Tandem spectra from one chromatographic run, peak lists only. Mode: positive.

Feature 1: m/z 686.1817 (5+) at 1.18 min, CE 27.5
239.1494 = 89
243.1233 = 62
245.1397 = 9
261.1343 = 9
265.1658 = 16
269.1386 = 19
283.1759 = 100
284.1797 = 12
287.1496 = 65
288.1542 = 9
305.1618 = 9
309.1904 = 13
313.1650 = 15
327.2021 = 93
328.2062 = 11
331.1758 = 58
332.1802 = 9
367.1988 = 7
371.2289 = 67
372.2331 = 8
375.2027 = 59
376.2087 = 9
415.2546 = 48
416.2610 = 8
419.2290 = 56
420.2356 = 8
459.2814 = 36
463.2547 = 41
464.2613 = 7
503.3079 = 25
507.2816 = 27
547.3375 = 10
551.3104 = 15
595.3365 = 7
1332.7416 = 26
1333.7372 = 13

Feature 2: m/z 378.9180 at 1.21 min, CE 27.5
52.4941 = 51
53.4045 = 49
67.4369 = 48
69.2197 = 48
83.1106 = 66
86.2586 = 56
90.7296 = 57
91.9529 = 100
108.9154 = 59
149.5887 = 63
175.3697 = 59
181.5101 = 56

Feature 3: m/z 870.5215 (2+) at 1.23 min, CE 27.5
133.0836 = 27
133.0948 = 5
177.1095 = 9
188.9921 = 5
189.1033 = 5
1286.7037 = 6
1699.9492 = 14
1700.9355 = 91
1701.9324 = 100
1702.9183 = 17

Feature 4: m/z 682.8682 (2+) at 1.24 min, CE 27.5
95.0494 = 11
99.0445 = 8
111.0445 = 12
113.0600 = 7
131.0704 = 8
133.0864 = 100
137.0601 = 9
155.0707 = 10
177.1127 = 19
216.9232 = 7
233.0796 = 7
277.1058 = 16
321.1319 = 19
365.1586 = 18
409.1846 = 19
453.2110 = 31
497.2377 = 36
541.2634 = 29
585.2901 = 19
629.3195 = 8
713.3365 = 7
757.3665 = 10
801.3931 = 9
845.4144 = 11
889.4414 = 8
933.4653 = 7
977.4935 = 8
995.5078 = 8
1039.5305 = 19
1083.5594 = 34
1127.5870 = 44
1128.5890 = 7
1171.6132 = 47
1172.6152 = 6
1215.6377 = 33
1216.6163 = 6

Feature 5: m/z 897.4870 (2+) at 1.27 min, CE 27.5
897.4985 = 100
1772.0110 = 2

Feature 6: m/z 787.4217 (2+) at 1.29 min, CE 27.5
787.4325 = 100
1551.8796 = 3

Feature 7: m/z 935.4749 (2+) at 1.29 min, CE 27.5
203.6679 = 6
1832.0096 = 52
1833.0104 = 100
1834.0087 = 15

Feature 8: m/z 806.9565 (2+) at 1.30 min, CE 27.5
133.0863 = 48
150.9765 = 5
177.1127 = 11
261.1324 = 7
305.1578 = 12
349.1842 = 16
393.2114 = 18
437.2371 = 25
481.2632 = 25
525.2896 = 30
569.3162 = 30
613.3425 = 23
657.3693 = 11
701.3968 = 6
873.4683 = 8
917.4904 = 9
961.5201 = 10
1005.5469 = 12
1049.5789 = 9
1093.5981 = 8
1137.6226 = 6
1181.6548 = 6
1190.6595 = 81
1191.1580 = 100
1191.6451 = 26
1199.6610 = 12
1243.6967 = 18
1287.7195 = 25
1331.7435 = 33
1375.7716 = 39
1376.7765 = 6
1419.7936 = 33
1463.8230 = 21
1573.8860 = 11
1574.8918 = 12
1575.8635 = 5

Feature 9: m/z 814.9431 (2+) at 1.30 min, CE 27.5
112.8957 = 15
133.0864 = 100
135.0027 = 13
177.1129 = 24
277.1062 = 13
321.1320 = 23
365.1587 = 32
409.1860 = 33
453.2102 = 45
497.2372 = 53
541.2638 = 55
585.2899 = 60
629.3172 = 36
673.3439 = 28
814.9375 = 24
845.4211 = 15
933.4682 = 20
977.5063 = 21
1021.5189 = 21
1065.5504 = 17
1109.5737 = 17
1153.6058 = 13
1171.6174 = 13
1215.6387 = 28
1241.6613 = 14
1259.6678 = 35
1303.6868 = 55
1347.7184 = 68
1391.7473 = 83
1392.7678 = 17
1435.7708 = 73
1436.7568 = 17
1479.8016 = 50
1589.8756 = 19
1590.8861 = 23
1591.8770 = 60

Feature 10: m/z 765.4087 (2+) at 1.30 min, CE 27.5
765.4194 = 100
1507.8446 = 3
1508.8420 = 1

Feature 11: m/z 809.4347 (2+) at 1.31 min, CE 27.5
809.4458 = 100
1595.9003 = 2
1596.8967 = 1

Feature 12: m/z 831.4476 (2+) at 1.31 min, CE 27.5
831.4589 = 100
1639.9290 = 2

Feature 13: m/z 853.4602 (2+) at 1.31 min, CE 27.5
853.4722 = 100
1683.9583 = 2

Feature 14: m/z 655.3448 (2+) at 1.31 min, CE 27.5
133.0862 = 1
655.3536 = 100
963.5349 = 1
964.0411 = 1
1287.7168 = 5
1288.7147 = 1

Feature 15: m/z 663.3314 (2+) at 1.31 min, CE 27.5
143.0794 = 7
663.3408 = 26
1287.7175 = 100
1288.7163 = 12

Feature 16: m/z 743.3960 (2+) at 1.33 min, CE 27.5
743.4061 = 100
1463.8251 = 3
1464.8287 = 1

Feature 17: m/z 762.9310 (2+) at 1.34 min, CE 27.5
111.0444 = 10
113.0601 = 7
131.0709 = 10
133.0863 = 100
137.0605 = 6
155.0711 = 8
177.1126 = 16
261.1313 = 13
305.1587 = 19
349.1840 = 25
393.2099 = 29
437.2370 = 30
481.2629 = 35
525.2905 = 36
569.3161 = 25
613.3413 = 17
657.3699 = 8
785.4176 = 8
873.4664 = 12
917.4993 = 10
961.5191 = 11
1005.5466 = 9
1049.5581 = 8
1111.6017 = 10
1124.6147 = 29
1125.1217 = 29
1125.6288 = 10
1137.6044 = 7
1155.6423 = 20
1199.6628 = 27
1243.6912 = 39
1287.7167 = 46
1304.6873 = 9
1331.7476 = 40
1347.6945 = 7
1375.7739 = 29

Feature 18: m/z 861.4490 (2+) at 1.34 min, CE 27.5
187.2175 = 5
861.4595 = 46
1683.9595 = 60
1684.9559 = 100
1685.9374 = 15

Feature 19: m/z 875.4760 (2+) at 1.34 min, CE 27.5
875.4863 = 100
1727.9899 = 3
1728.9817 = 3

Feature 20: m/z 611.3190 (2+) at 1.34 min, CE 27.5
87.0443 = 1
89.0600 = 6
91.9495 = 1
133.0864 = 4
177.1115 = 1
611.3271 = 100
897.4990 = 7
897.9996 = 4
1199.6642 = 5
1200.6570 = 1

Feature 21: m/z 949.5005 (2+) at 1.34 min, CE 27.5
206.6740 = 4
949.5126 = 100
1860.0590 = 73
1861.0499 = 17

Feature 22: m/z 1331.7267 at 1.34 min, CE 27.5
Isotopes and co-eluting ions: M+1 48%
91.9508 = 2
147.9599 = 1
147.9729 = 6
1331.7438 = 100

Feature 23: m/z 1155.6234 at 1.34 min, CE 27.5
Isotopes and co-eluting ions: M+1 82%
91.9512 = 1
1155.6377 = 100

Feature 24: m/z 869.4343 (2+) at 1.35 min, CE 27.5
133.0828 = 6
188.8794 = 3
188.9910 = 6
869.4457 = 26
1699.9325 = 58
1700.9308 = 100
1701.9197 = 15

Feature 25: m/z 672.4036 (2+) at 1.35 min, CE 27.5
95.0495 = 7
99.0440 = 4
111.0444 = 9
113.0601 = 7
131.0707 = 8
133.0863 = 100
137.0602 = 7
151.0961 = 4
155.0707 = 10
157.0866 = 3
175.0975 = 6
177.1127 = 25
195.1234 = 6
199.0969 = 4
221.1394 = 5
239.1497 = 6
243.1238 = 6
283.1764 = 7
287.1490 = 4
327.2021 = 4
331.1770 = 5
371.2290 = 3
1303.6938 = 7
1304.6963 = 25
1305.6957 = 29
1306.7062 = 5

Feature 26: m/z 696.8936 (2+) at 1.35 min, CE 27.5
99.0442 = 8
111.0444 = 9
113.0600 = 7
131.0707 = 7
133.0863 = 100
155.0704 = 7
177.1126 = 19
217.1049 = 8
261.1314 = 11
305.1579 = 16
349.1845 = 18
393.2104 = 18
437.2365 = 26
453.2113 = 8
481.2629 = 29
497.2372 = 7
525.2891 = 23
569.3170 = 12
613.3436 = 7
741.3894 = 8
785.4147 = 8
829.4409 = 9
873.4697 = 9
1023.5568 = 9
1067.5844 = 17
1111.6112 = 29
1127.5900 = 7
1155.6359 = 34
1171.6115 = 12
1172.6138 = 8
1199.6638 = 29
1215.6490 = 8
1216.6523 = 8
1243.6891 = 24
1259.6757 = 8
1260.6670 = 8

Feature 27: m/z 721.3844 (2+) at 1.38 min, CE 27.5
133.0863 = 1
721.3931 = 100
1419.7999 = 3

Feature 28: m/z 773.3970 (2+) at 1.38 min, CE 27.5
167.5389 = 5
773.4065 = 47
1507.8488 = 100
1508.8530 = 23

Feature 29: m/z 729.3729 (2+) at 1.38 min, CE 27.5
133.0844 = 8
157.7549 = 7
729.3798 = 44
1419.7970 = 100
1420.7947 = 26

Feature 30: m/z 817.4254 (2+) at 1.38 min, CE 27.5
177.3226 = 5
817.4330 = 69
1595.9019 = 100
1596.8960 = 27

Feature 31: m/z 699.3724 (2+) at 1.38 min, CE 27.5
133.0863 = 3
177.1131 = 1
699.3799 = 100
1375.7697 = 4
1376.7640 = 1

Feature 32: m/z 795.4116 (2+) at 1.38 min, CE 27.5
172.4308 = 5
795.4193 = 58
1551.8754 = 100
1552.8772 = 19

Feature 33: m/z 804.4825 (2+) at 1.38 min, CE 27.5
111.0445 = 8
113.0601 = 8
131.0707 = 9
133.0863 = 100
137.0595 = 6
155.0699 = 6
174.4291 = 3
175.0965 = 6
177.1127 = 29
195.1235 = 3
221.1381 = 6
239.1492 = 5
243.1231 = 4
283.1761 = 9
287.1496 = 3
327.2017 = 6
331.1754 = 4
371.2295 = 6
375.2033 = 4
415.2575 = 3
419.2293 = 4
463.2562 = 5
1567.8536 = 6
1568.8534 = 43
1569.4620 = 3
1569.8521 = 46
1570.8303 = 8

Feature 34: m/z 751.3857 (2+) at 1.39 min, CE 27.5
133.0863 = 32
162.6472 = 5
162.7586 = 7
177.1126 = 8
751.3925 = 29
1463.8239 = 68
1464.8260 = 100
1465.8218 = 11

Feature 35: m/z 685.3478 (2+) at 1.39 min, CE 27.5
133.0844 = 11
147.9709 = 7
685.3536 = 28
1331.7439 = 100
1332.7467 = 20

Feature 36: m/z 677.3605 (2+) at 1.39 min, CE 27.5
95.0495 = 1
111.0446 = 1
133.0863 = 6
155.0709 = 1
177.1129 = 1
677.3666 = 100
1331.7450 = 4

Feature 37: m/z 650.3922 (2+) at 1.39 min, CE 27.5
91.9490 = 4
91.9545 = 4
95.0495 = 10
99.0443 = 5
111.0445 = 9
113.0604 = 6
130.0867 = 3
131.0707 = 7
133.0864 = 100
137.0603 = 5
155.0707 = 8
175.0971 = 3
177.1128 = 30
195.1229 = 7
199.0976 = 5
239.1497 = 6
243.1236 = 6
283.1761 = 6
287.1486 = 5
327.2030 = 4
331.1746 = 3
371.2281 = 3
1260.6814 = 9
1261.6716 = 10

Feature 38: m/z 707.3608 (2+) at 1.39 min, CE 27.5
133.0864 = 9
152.8632 = 7
707.3671 = 36
1375.7708 = 100
1376.7698 = 18

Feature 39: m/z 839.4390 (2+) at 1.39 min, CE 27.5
182.2145 = 5
839.4458 = 81
1639.9293 = 100
1640.9094 = 18

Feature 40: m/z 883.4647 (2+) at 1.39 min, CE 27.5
133.0864 = 3
191.9990 = 3
192.1104 = 5
883.4741 = 44
1727.9829 = 58
1728.9827 = 100
1729.9780 = 15

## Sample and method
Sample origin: Mus musculus
Mass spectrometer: Thermo Q Exactive Orbitrap
Study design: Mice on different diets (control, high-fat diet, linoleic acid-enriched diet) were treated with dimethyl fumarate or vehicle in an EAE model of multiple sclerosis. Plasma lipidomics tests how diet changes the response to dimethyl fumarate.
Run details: material: blood plasma; treatment: dimethyl fumarate; medium: high-fat diet; diet: HFD
Data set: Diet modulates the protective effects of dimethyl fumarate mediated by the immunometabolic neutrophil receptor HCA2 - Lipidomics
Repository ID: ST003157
